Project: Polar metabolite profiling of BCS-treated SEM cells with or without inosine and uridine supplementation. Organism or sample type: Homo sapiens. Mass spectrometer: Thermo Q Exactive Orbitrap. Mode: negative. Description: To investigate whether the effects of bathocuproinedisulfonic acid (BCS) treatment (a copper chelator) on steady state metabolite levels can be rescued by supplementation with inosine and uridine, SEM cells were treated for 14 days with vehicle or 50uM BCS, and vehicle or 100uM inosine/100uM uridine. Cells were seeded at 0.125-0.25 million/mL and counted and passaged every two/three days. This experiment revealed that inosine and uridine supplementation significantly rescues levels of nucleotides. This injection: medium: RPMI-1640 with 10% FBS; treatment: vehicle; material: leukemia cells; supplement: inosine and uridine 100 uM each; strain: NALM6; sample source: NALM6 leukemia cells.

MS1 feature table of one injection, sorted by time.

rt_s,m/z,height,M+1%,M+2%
829,186.989,2.9e4,-,-
830,385.041,3.0e4,-,-
830,387.057,2.7e4,-,-
832,225.005,6.0e4,-,-
832,444.024,5.7e4,-,-
832,100.004,2.8e4,-,-
833,365.975,2.9e4,-,-
833,269.131,2.8e4,-,-
834,80.965,6.8e5,-,-
834,210.973,8.1e4,-,-
834,293.053,6.4e4,-,-
834,235.122,3.6e4,-,-
834,185.083,3.5e4,-,-
834,137.045,3.2e4,-,-
834,207.030,2.8e4,-,-
835,228.994,1.7e5,-,-
835,562.972,1.3e5,-,-
835,235.079,9.2e4,-,-
835,182.110,5.3e4,-,-
835,124.005,3.7e4,-,-
835,210.932,3.5e4,-,-
836,196.977,2.6e5,-,-
836,369.198,4.7e4,-,-
836,253.002,4.5e4,-,-
836,174.103,4.5e4,-,-
836,398.957,3.1e4,-,-
836,175.036,3.0e4,-,-
837,315.036,6.0e4,-,-
837,301.050,4.6e4,-,-
837,465.052,2.9e4,-,-
837,90.028,2.7e4,-,-
837,303.062,2.6e4,-,-
839,183.114,1.1e6,-,-
839,131.084,5.8e5,6,-
839,280.982,4.4e4,-,-
839,203.021,4.4e4,-,-
839,233.925,3.0e4,-,-
840,226.997,4.7e5,-,-
840,205.095,9.5e4,-,-
840,156.079,6.7e4,-,-
840,379.206,4.9e4,-,-
840,273.942,4.8e4,-,-
840,371.462,4.3e4,-,-
840,165.090,3.6e4,-,-
840,206.031,3.4e4,-,-
840,175.088,3.1e4,-,-
840,247.046,2.5e4,-,-
841,138.095,1.7e5,-,-
841,178.061,8.7e4,-,-
841,208.987,6.5e4,-,-
841,563.975,3.8e4,-,-
841,219.042,3.6e4,-,-
841,216.052,3.3e4,-,-
841,210.983,3.1e4,-,-
841,206.047,3.1e4,-,-
841,174.964,3.1e4,-,-
841,94.977,2.8e4,-,-
841,152.048,2.7e4,-,-
842,537.978,3.7e4,-,-
842,245.087,3.6e4,-,-
842,211.061,3.6e4,-,-
842,721.963,3.2e4,-,-
843,442.932,2.9e5,20,17
843,195.087,2.3e5,-,-
843,173.047,4.3e4,-,-
843,261.061,3.1e4,-,-
843,211.984,3.0e4,-,-
843,124.018,2.9e4,-,-
843,182.994,2.9e4,-,-
843,244.987,2.7e4,-,-
845,351.057,3.4e4,-,-
845,187.072,3.4e4,-,-
845,403.052,3.3e4,-,-
846,356.976,5.1e4,-,-
846,136.893,3.8e4,-,-
846,228.000,3.7e4,-,-
847,138.021,6.2e5,-,-
847,254.016,1.3e5,-,-
847,360.477,3.9e4,-,-
847,241.218,3.5e4,-,-
847,171.031,3.4e4,-,-
847,118.010,3.2e4,-,-
847,261.025,3.2e4,-,-
847,155.948,2.9e4,-,-
847,330.980,2.9e4,-,-
847,121.001,2.8e4,-,-
848,277.056,2.3e5,14,-
848,259.046,2.0e5,11,-
848,230.986,2.6e4,-,-
849,89.024,7.2e5,-,-
849,116.930,4.5e5,-,-
849,274.950,5.0e4,-,-
849,200.009,4.0e4,-,-
849,210.932,4.0e4,-,-
849,314.006,3.6e4,-,-
849,442.962,3.5e4,-,-
849,127.078,2.6e4,-,-
851,194.047,3.4e4,-,-
851,127.041,3.0e4,-,-
851,288.987,2.8e4,-,-
852,80.965,6.0e5,-,-
852,197.997,4.7e4,-,-
852,309.916,3.5e4,-,-
852,456.024,2.8e4,-,-
853,254.982,1.0e6,7,5
853,194.907,8.6e5,-,-
853,272.883,2.2e5,-,-
853,195.907,1.5e5,-,-
853,149.010,7.0e4,-,-
853,197.959,6.0e4,-,-
853,398.958,3.9e4,-,-
853,252.966,3.7e4,-,-
853,245.030,3.4e4,-,-
853,481.977,2.7e4,-,-
854,270.976,4.4e4,-,-
854,207.015,3.7e4,-,-
854,286.912,3.2e4,-,-
854,341.109,3.1e4,-,-
855,128.037,1.1e6,-,-
857,119.000,2.5e5,-,-
857,112.939,5.0e4,-,-
857,196.904,4.3e4,-,-
857,336.327,3.6e4,-,-
857,190.984,3.4e4,-,-
858,112.989,2.0e5,-,-
858,134.896,8.6e4,-,-
858,117.930,5.5e4,-,-
858,350.861,3.7e4,-,-
858,173.083,2.9e4,-,-
859,174.963,3.6e4,-,-
859,111.030,3.5e4,-,-
859,166.052,2.7e4,-,-
859,150.003,2.7e4,-,-
859,127.053,2.6e4,-,-
860,368.055,4.0e4,-,-
860,218.945,3.4e4,-,-
860,343.031,2.8e4,-,-
860,184.026,2.6e4,-,-
861,396.970,1.3e5,-,-
861,199.955,2.9e4,-,-
863,112.989,1.9e5,-,-
863,325.911,3.7e4,-,-
863,236.005,2.8e4,-,-
864,373.041,1.6e5,-,-
864,134.917,2.8e4,-,-
866,89.024,6.6e5,-,-
866,507.063,8.8e4,-,-
866,313.020,4.1e4,-,-
866,181.993,3.1e4,-,-
866,102.020,3.1e4,-,-
866,264.899,2.9e4,-,-
866,541.068,2.7e4,-,-
867,371.975,3.6e4,-,-
867,229.986,3.5e4,-,-
867,258.008,2.9e4,-,-
867,194.047,2.9e4,-,-
869,273.883,5.1e4,-,-
869,92.027,3.8e4,-,-
869,222.983,3.4e4,-,-
869,395.000,3.3e4,-,-
869,206.031,3.3e4,-,-
869,269.212,2.6e4,-,-
870,503.981,8.3e4,-,-
870,357.467,5.6e4,-,-
870,253.002,3.8e4,-,-
871,381.970,3.3e5,-,-
871,112.989,2.0e5,-,-
871,280.903,4.6e4,-,-
871,167.977,3.8e4,-,-
871,114.935,2.7e4,-,-
872,128.037,1.1e6,-,-
872,225.005,1.9e5,-,-
872,356.026,1.5e5,-,-
872,174.963,3.4e4,-,-
872,385.041,3.2e4,-,-
872,220.147,2.8e4,-,-
873,257.925,5.7e4,-,-
873,428.933,3.5e4,-,-
873,155.948,3.3e4,-,-
873,159.067,3.0e4,-,-
873,169.027,2.9e4,-,-
875,531.976,6.4e4,-,-
875,157.052,3.0e4,-,-
876,417.068,5.6e4,-,-
876,276.932,4.1e4,-,-
877,383.967,6.0e4,-,-
877,358.880,3.3e4,-,-
877,293.997,2.8e4,-,-
879,141.021,1.8e5,-,-
879,155.990,1.1e5,-,-
879,257.031,5.2e4,-,-
879,231.981,2.8e4,-,-
879,166.045,2.7e4,-,-
881,129.021,1.5e6,-,-
881,185.988,7.6e5,7,5
881,80.965,5.5e5,-,-
881,384.003,3.8e5,17,-
881,715.944,4.7e4,-,-
881,197.997,4.4e4,-,-
881,235.171,3.8e4,-,-
881,375.038,2.9e4,-,-
881,127.041,2.6e4,-,-
882,320.896,6.1e4,-,-
882,494.890,3.5e4,-,-
882,150.003,3.2e4,-,-
882,274.880,2.9e4,-,-
883,135.058,2.7e4,-,-
883,289.029,2.5e4,-,-
884,124.989,3.8e4,-,-
884,325.014,3.2e4,-,-
884,204.031,2.9e4,-,-
885,89.024,6.7e5,-,-
885,215.014,3.5e4,-,-
885,136.941,3.3e4,-,-
885,305.015,3.2e4,-,-
885,100.012,2.9e4,-,-
885,468.958,2.8e4,-,-
885,216.052,2.8e4,-,-
885,273.025,2.7e4,-,-
885,166.052,2.6e4,-,-
887,254.982,8.9e5,6,4
887,230.980,1.7e5,-,-
887,231.973,1.0e5,-,-
887,220.937,6.5e4,-,-
887,242.961,4.4e4,-,-
887,339.057,3.6e4,-,-
887,83.025,3.5e4,-,-
887,292.892,3.0e4,-,-
887,327.875,2.9e4,-,-
887,220.147,2.8e4,-,-
887,157.052,2.7e4,-,-
887,264.899,2.6e4,-,-
888,369.003,1.1e5,-,-
888,570.997,9.5e4,26,-
888,175.019,4.7e4,-,-
888,151.052,3.9e4,-,-
888,176.934,3.2e4,-,-
889,112.989,1.9e5,-,-
889,156.945,3.5e4,-,-
889,173.083,2.8e4,-,-
889,203.021,2.7e4,-,-
889,126.906,2.7e4,-,-
890,197.997,4.2e4,-,-
890,243.180,3.0e4,-,-
891,390.031,7.0e4,-,-
891,298.987,5.9e4,-,-
891,291.953,5.8e4,-,-
891,90.028,3.2e4,-,-
891,94.984,2.9e4,-,-
893,479.068,5.0e4,-,-
893,123.058,3.4e4,-,-
893,260.873,3.0e4,-,-
893,220.977,2.6e4,-,-
894,168.083,3.4e4,-,-
894,155.011,2.8e4,-,-
895,89.024,7.4e5,-,-
895,269.131,2.7e4,-,-
896,128.037,1.0e6,-,-
896,380.863,3.0e4,-,-
896,269.212,2.8e4,-,-
897,442.949,4.0e4,-,-
897,211.019,4.0e4,-,-
897,184.026,3.2e4,-,-
897,152.048,3.0e4,-,-
899,80.965,5.8e5,-,-
899,369.970,3.9e4,-,-
900,378.988,5.7e5,18,-
900,411.174,5.4e4,-,-
900,433.945,4.1e4,-,-
900,174.938,4.0e4,-,-
900,136.864,3.4e4,-,-
900,151.041,3.4e4,-,-
901,410.915,6.6e4,-,-
901,292.982,6.2e4,-,-
901,288.975,3.8e4,-,-
901,398.957,3.6e4,-,-
901,185.119,2.9e4,-,-
901,134.975,2.8e4,-,-
902,414.962,8.0e4,-,-
902,153.993,5.6e4,-,-
902,170.981,3.4e4,-,-
902,185.156,2.5e4,-,-
903,426.955,4.3e5,17,-
903,167.977,2.7e5,18,-
903,258.921,2.1e5,-,-
903,432.942,1.8e5,-,-
903,508.927,1.0e5,-,-
903,494.916,4.7e4,-,-
903,200.009,3.2e4,-,-
903,199.955,2.9e4,-,-
905,414.951,9.9e4,-,-
905,454.923,7.9e4,-,-
905,183.972,7.1e4,-,-
905,806.936,7.1e4,-,-
905,319.969,5.3e4,-,-
905,530.909,4.7e4,-,-
905,181.993,3.4e4,-,-
905,206.047,3.3e4,-,-
905,191.025,2.9e4,-,-
905,207.031,2.7e4,-,-
906,322.980,3.4e5,15,12
906,822.931,1.9e5,40,28
906,275.979,6.6e4,-,-
906,488.937,5.6e4,-,-
906,215.014,3.4e4,-,-
906,401.036,3.2e4,-,-
907,129.021,1.3e6,-,-
907,212.973,3.5e5,-,-
907,510.886,1.3e5,31,-
907,102.742,9.6e4,-,-
907,410.739,8.6e4,-,-
907,355.042,4.9e4,-,-
907,170.996,4.7e4,-,-
907,211.967,4.2e4,-,-
907,165.032,4.1e4,-,-
907,204.977,3.7e4,-,-
907,126.987,3.6e4,-,-
907,325.911,3.1e4,-,-
907,235.122,3.0e4,-,-
907,187.026,3.0e4,-,-
907,130.016,2.8e4,-,-
907,388.952,2.8e4,-,-
908,89.024,7.2e5,-,-
908,138.021,6.0e5,-,-
908,123.058,3.5e4,-,-
908,428.949,3.1e4,-,-
908,138.943,2.8e4,-,-
908,121.001,2.7e4,-,-
908,171.001,2.7e4,-,-
908,139.977,2.6e4,-,-
909,228.999,1.4e5,-,-
909,169.989,4.3e4,-,-
909,124.005,3.0e4,-,-
911,411.013,6.6e4,-,-
911,220.147,4.0e4,-,-
911,258.007,2.6e4,-,-
912,112.989,1.8e5,-,-
912,153.994,4.8e4,-,-
912,410.907,4.0e4,-,-
912,293.997,2.8e4,-,-
913,96.960,6.1e5,-,-
913,392.864,3.4e4,-,-
913,164.985,3.3e4,-,-
913,187.062,2.6e4,-,-
914,128.037,1.1e6,-,-
914,410.983,1.9e5,-,-
914,131.000,3.5e4,-,-
915,268.046,6.1e4,-,-
915,259.921,5.0e4,-,-
915,411.188,3.9e4,-,-
917,226.182,3.2e4,-,-
917,198.972,2.9e4,-,-
918,128.037,1.0e6,-,-
918,80.965,5.7e5,-,-
918,170.996,3.3e4,-,-
918,389.986,3.2e4,-,-
918,341.109,2.7e4,-,-
918,274.463,2.7e4,-,-
919,430.864,3.7e4,-,-
919,281.249,3.0e4,-,-
920,271.987,6.8e5,11,4
920,96.960,5.9e5,-,-
920,335.008,2.5e5,15,-
920,136.941,3.6e4,-,-
920,140.000,3.5e4,-,-
920,118.024,3.3e4,-,-
920,194.047,2.8e4,-,-
920,287.004,2.6e4,-,-
922,130.052,3.8e4,-,-
922,78.959,3.2e4,-,-
922,259.046,3.1e4,-,-
922,384.960,2.7e4,-,-
922,94.984,2.6e4,-,-
922,182.994,2.6e4,-,-
923,141.003,2.5e5,-,-
923,365.994,1.5e5,-,-
923,227.998,6.0e4,-,-
923,201.982,5.9e4,-,-
923,322.004,3.8e4,-,-
923,150.003,3.3e4,-,-
923,231.992,3.1e4,-,-
923,102.020,2.7e4,-,-
924,245.954,1.1e5,-,-
924,328.031,3.9e4,-,-
924,157.052,2.8e4,-,-
925,112.990,1.9e5,-,-
925,396.970,1.5e5,-,-
925,336.898,9.0e4,29,-
925,278.999,5.3e4,-,-
925,358.881,3.7e4,-,-
925,521.983,3.4e4,-,-
926,444.965,1.2e5,17,-
926,184.992,9.0e4,-,-
926,138.003,8.7e4,-,-
926,394.986,7.1e4,-,-
926,175.033,4.7e4,-,-
926,398.957,3.4e4,-,-
928,444.947,3.3e5,19,15
928,549.932,8.4e4,-,-
928,383.968,5.2e4,-,-
